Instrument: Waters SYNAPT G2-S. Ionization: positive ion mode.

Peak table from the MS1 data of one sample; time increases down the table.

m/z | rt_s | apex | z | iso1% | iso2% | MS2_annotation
476.2930 | 482 | 3.5e4 | 2 | 48 | - |
498.3056 | 482 | 3.2e4 | 2 | 49 | - |
659.4045 | 482 | 3.1e4 | 2 | 57 | - |
703.4302 | 482 | 1.2e4 | 2 | 69 | - |
461.9419 | 482 | 1.2e4 | - | - | - |
476.6167 | 482 | 9.4e3 | 3 | 72 | - |
139.9880 | 482 | 6.9e3 | - | - | - |
584.3507 | 482 | 5.9e3 | - | - | - |
599.0226 | 482 | 5.5e3 | 3 | 70 | - |
432.5909 | 482 | 5.1e3 | - | - | - |
678.9389 | 482 | 5.0e3 | - | - | - |
593.3638 | 487 | 6.8e4 | 2 | 57 | - |
615.3783 | 487 | 4.6e4 | 2 | 67 | - |
432.2671 | 487 | 2.3e4 | - | - | - |
454.2803 | 487 | 2.2e4 | - | - | - |
510.6368 | 487 | 2.2e4 | 3 | 68 | - |
525.3144 | 487 | 1.6e4 | 3 | 73 | - |
590.8871 | 487 | 1.3e4 | - | - | - |
539.9877 | 487 | 1.2e4 | 3 | 87 | - |
612.9004 | 487 | 1.0e4 | 2 | 78 | - |
623.3705 | 487 | 1.0e4 | - | - | - |
554.6647 | 487 | 7.9e3 | 3 | 91 | - |
656.9255 | 487 | 7.0e3 | - | - | - |
729.9694 | 487 | 6.6e3 | - | - | - |
632.7119 | 487 | 5.5e3 | 3 | 107 | - |
777.4820 | 487 | 4.3e3 | - | - | - |
527.3268 | 491 | 8.1e4 | 2 | 52 | - |
549.3372 | 491 | 7.5e4 | 2 | 50 | - |
571.3525 | 491 | 6.8e4 | 2 | 59 | - |
688.4253 | 491 | 5.3e4 | 2 | 67 | - |
710.4380 | 491 | 3.3e4 | 2 | 73 | - |
466.6134 | 491 | 2.3e4 | 3 | 75 | - |
481.2885 | 491 | 2.3e4 | 3 | 73 | - |
732.4515 | 491 | 2.3e4 | 2 | 67 | - |
495.9626 | 491 | 1.9e4 | 3 | 75 | - |
574.0122 | 491 | 1.7e4 | 3 | 86 | - |
685.9486 | 491 | 1.5e4 | 2 | 73 | - |
588.6849 | 491 | 1.4e4 | 3 | 85 | - |
603.3643 | 491 | 1.0e4 | 3 | 87 | - |
707.9597 | 491 | 9.6e3 | 2 | 71 | - |
618.0377 | 491 | 6.8e3 | 3 | 90 | - |
718.4271 | 491 | 6.5e3 | - | - | - |
752.4879 | 491 | 4.5e3 | - | - | - |
721.4557 | 491 | 3.9e3 | - | - | - |
622.3861 | 495 | 1.0e5 | 2 | 63 | - |
644.3992 | 495 | 9.0e4 | 2 | 69 | - |
505.3131 | 495 | 7.2e4 | - | - | - |
483.3013 | 495 | 7.0e4 | 2 | 46 | - |
666.4118 | 495 | 6.0e4 | 2 | 70 | - |
529.9861 | 495 | 3.4e4 | 3 | 77 | - |
544.6616 | 495 | 2.8e4 | 3 | 75 | - |
652.3902 | 495 | 2.2e4 | 1 | 34 | - |
451.9384 | 495 | 2.0e4 | 3 | 59 | - |
641.9215 | 495 | 1.9e4 | 2 | 75 | - |
559.3357 | 495 | 1.9e4 | 3 | 82 | - |
663.9343 | 495 | 1.6e4 | - | - | - |
783.9870 | 495 | 1.5e4 | 2 | 71 | - |
633.4071 | 495 | 1.3e4 | - | - | - |
805.9988 | 495 | 1.0e4 | - | - | - |
655.4191 | 495 | 1.0e4 | 2 | 77 | - |
677.4343 | 495 | 8.9e3 | - | - | - |
637.7186 | 495 | 7.1e3 | - | - | - |
666.7340 | 495 | 5.5e3 | 3 | 80 | - |
581.3523 | 495 | 4.7e3 | - | - | - |
578.3605 | 500 | 1.3e5 | 2 | 58 | - |
600.3733 | 500 | 1.0e5 | 2 | 64 | - |
717.4462 | 500 | 6.5e4 | 2 | 76 | - |
739.4587 | 500 | 4.5e4 | 2 | 69 | - |
461.2879 | 500 | 4.3e4 | - | - | - |
485.9604 | 500 | 4.1e4 | 3 | 76 | - |
500.6358 | 500 | 3.8e4 | 3 | 79 | - |
608.3655 | 500 | 3.2e4 | 1 | 23 | - |
515.3113 | 500 | 3.0e4 | 3 | 81 | - |
578.6841 | 500 | 2.7e4 | 3 | 89 | - |
761.4716 | 500 | 2.3e4 | 2 | 90 | - |
593.6934 | 500 | 2.0e4 | - | - | - |
714.9686 | 500 | 1.8e4 | - | - | - |
567.3653 | 500 | 1.4e4 | - | - | - |
608.0329 | 500 | 1.4e4 | - | - | - |
736.9800 | 500 | 1.2e4 | - | - | - |
747.4488 | 500 | 1.0e4 | 1 | 40 | - |
622.7088 | 500 | 9.6e3 | 3 | 99 | - |
728.4680 | 500 | 8.2e3 | - | - | - |
608.7010 | 500 | 7.9e3 | - | - | - |
584.0116 | 500 | 6.7e3 | - | - | - |
606.3826 | 500 | 6.6e3 | - | - | - |
673.4203 | 504 | 1.2e5 | 2 | 68 | - |
534.3344 | 504 | 1.2e5 | 2 | 53 | - |
556.3474 | 504 | 1.1e5 | 2 | 60 | - |
695.4324 | 504 | 8.6e4 | 2 | 65 | - |
534.6580 | 504 | 4.0e4 | 3 | 85 | - |
471.2854 | 504 | 3.5e4 | 3 | 66 | - |
549.6675 | 504 | 3.5e4 | 3 | 51 | - |
670.9418 | 504 | 3.3e4 | 2 | 68 | - |
564.0086 | 504 | 3.2e4 | 3 | 141 | - |
456.6096 | 504 | 3.1e4 | - | - | - |
681.4091 | 504 | 2.7e4 | 2 | 53 | - |
812.5069 | 504 | 2.4e4 | 2 | 72 | - |
692.9554 | 504 | 2.3e4 | 2 | 76 | - |
662.4287 | 504 | 2.0e4 | 2 | 78 | - |
627.3813 | 504 | 1.8e4 | 3 | 79 | - |
684.4390 | 504 | 1.6e4 | 2 | 75 | - |
642.0566 | 504 | 1.4e4 | 3 | 101 | - |
835.0178 | 504 | 1.1e4 | - | - | - |
656.7309 | 504 | 8.7e3 | 3 | 112 | - |
810.5273 | 504 | 6.6e3 | - | - | - |
671.4110 | 504 | 6.4e3 | 3 | 118 | - |
577.3579 | 504 | 5.7e3 | - | - | - |
727.4402 | 504 | 5.6e3 | - | - | - |
686.4152 | 504 | 5.5e3 | - | - | - |
607.3811 | 509 | 1.6e5 | 2 | 60 | - |
629.3947 | 509 | 1.5e5 | 2 | 65 | - |
651.4066 | 509 | 1.2e5 | 2 | 66 | - |
490.3088 | 509 | 8.5e4 | - | - | - |
746.4671 | 509 | 6.6e4 | 2 | 79 | - |
519.9830 | 509 | 4.6e4 | 3 | 104 | - |
505.6423 | 509 | 4.3e4 | - | - | - |
490.6324 | 509 | 4.2e4 | 3 | 73 | - |
768.4802 | 509 | 4.2e4 | 2 | 82 | - |
583.3564 | 509 | 3.9e4 | 3 | 82 | - |
626.9163 | 509 | 3.8e4 | - | - | - |
598.0308 | 509 | 2.9e4 | 3 | 92 | - |
790.4931 | 509 | 2.7e4 | 2 | 89 | - |
596.3860 | 509 | 2.6e4 | - | - | - |
612.7062 | 509 | 2.1e4 | 3 | 87 | - |
659.3970 | 509 | 2.0e4 | 1 | 45 | - |
618.4033 | 509 | 1.9e4 | - | - | - |
765.9995 | 509 | 1.4e4 | 2 | 82 | - |
755.4664 | 509 | 1.1e4 | - | - | - |
676.4122 | 509 | 8.9e3 | - | - | - |
757.4867 | 509 | 8.4e3 | - | - | - |
618.3663 | 509 | 5.9e3 | - | - | - |
189.1482 | 509 | 5.6e3 | - | - | - |
798.9877 | 509 | 5.0e3 | - | - | - |
633.3798 | 509 | 4.4e3 | - | - | - |
303.1958 | 509 | 4.3e3 | - | - | - |
585.3688 | 512 | 1.5e5 | 2 | 62 | - |
702.4413 | 512 | 1.2e5 | 2 | 73 | - |
724.4543 | 512 | 8.4e4 | 2 | 73 | - |
554.0058 | 512 | 4.4e4 | 3 | 88 | - |
568.6808 | 512 | 4.1e4 | 3 | 84 | - |
476.2904 | 512 | 3.7e4 | - | - | - |
699.9630 | 512 | 3.3e4 | - | - | - |
819.5142 | 512 | 3.1e4 | 2 | 82 | - |
582.8905 | 512 | 3.0e4 | - | - | - |
571.3438 | 512 | 2.5e4 | - | - | - |
841.5269 | 512 | 2.4e4 | - | - | - |
691.4498 | 512 | 2.1e4 | - | - | - |
632.0530 | 512 | 1.9e4 | 3 | 101 | - |
550.3271 | 512 | 1.7e4 | - | - | - |
646.7291 | 512 | 1.6e4 | 3 | 83 | - |
661.4096 | 512 | 1.2e4 | 3 | 87 | - |
567.0280 | 512 | 1.1e4 | - | - | - |
683.4149 | 512 | 6.8e3 | - | - | - |
730.4573 | 512 | 6.4e3 | - | - | - |
626.3868 | 512 | 6.1e3 | - | - | - |
654.4101 | 512 | 5.6e3 | - | - | - |
749.4787 | 512 | 5.4e3 | - | - | - |
771.4679 | 512 | 4.6e3 | - | - | - |
625.3737 | 512 | 4.3e3 | - | - | - |
520.3378 | 517 | 3.5e6 | - | - | - | LPC 18:2, C26H50NO7P [M+H]+
658.4156 | 517 | 1.5e5 | 2 | 68 | - |
544.3365 | 517 | 1.3e5 | - | - | - | LPC 20:4, C28H50NO7P [M+H]+
563.3557 | 517 | 1.1e5 | 2 | 57 | - |
680.4282 | 517 | 1.1e5 | 2 | 67 | - |
541.3431 | 517 | 9.9e4 | 1 | 17 | - |
775.4884 | 517 | 6.5e4 | 2 | 80 | - |
655.9371 | 517 | 4.4e4 | - | - | - |
797.4999 | 517 | 4.4e4 | 2 | 71 | - |
539.3305 | 517 | 3.3e4 | 3 | 72 | - |
647.4233 | 517 | 2.5e4 | - | - | - |
523.3435 | 517 | 2.3e4 | - | - | - |
773.0084 | 517 | 2.3e4 | - | - | - |
617.3775 | 517 | 2.1e4 | 3 | 85 | - |
669.4355 | 517 | 1.9e4 | - | - | - |
664.4229 | 517 | 1.0e4 | - | - | - |
786.5029 | 517 | 9.5e3 | - | - | - |
145.1225 | 517 | 8.9e3 | - | - | - |
615.7261 | 517 | 8.4e3 | - | - | - |
695.7601 | 517 | 5.8e3 | - | - | - |
610.3871 | 517 | 5.7e3 | - | - | - |
259.1696 | 517 | 5.4e3 | - | - | - |
281.1829 | 517 | 4.4e3 | - | - | - |
710.0998 | 517 | 4.2e3 | - | - | - |
310.2042 | 517 | 4.1e3 | - | - | - |
614.3891 | 521 | 1.7e5 | 2 | 64 | - |
636.4024 | 521 | 1.6e5 | - | - | - |
731.4618 | 521 | 9.8e4 | 2 | 73 | - |
753.4743 | 521 | 6.9e4 | 2 | 81 | - |
495.3048 | 521 | 5.6e4 | - | - | - |
573.3531 | 521 | 4.9e4 | 3 | 87 | - |
509.9799 | 521 | 4.8e4 | 3 | 84 | - |
524.6551 | 521 | 3.7e4 | 3 | 77 | - |
666.4064 | 521 | 3.6e4 | - | - | - |
588.0280 | 521 | 3.5e4 | 3 | 95 | - |
728.9833 | 521 | 3.0e4 | - | - | - |
602.7029 | 521 | 2.5e4 | 3 | 101 | - |
750.9962 | 521 | 2.3e4 | 2 | 87 | - |
848.5355 | 521 | 2.3e4 | - | - | - |
651.7356 | 521 | 1.9e4 | - | - | - |
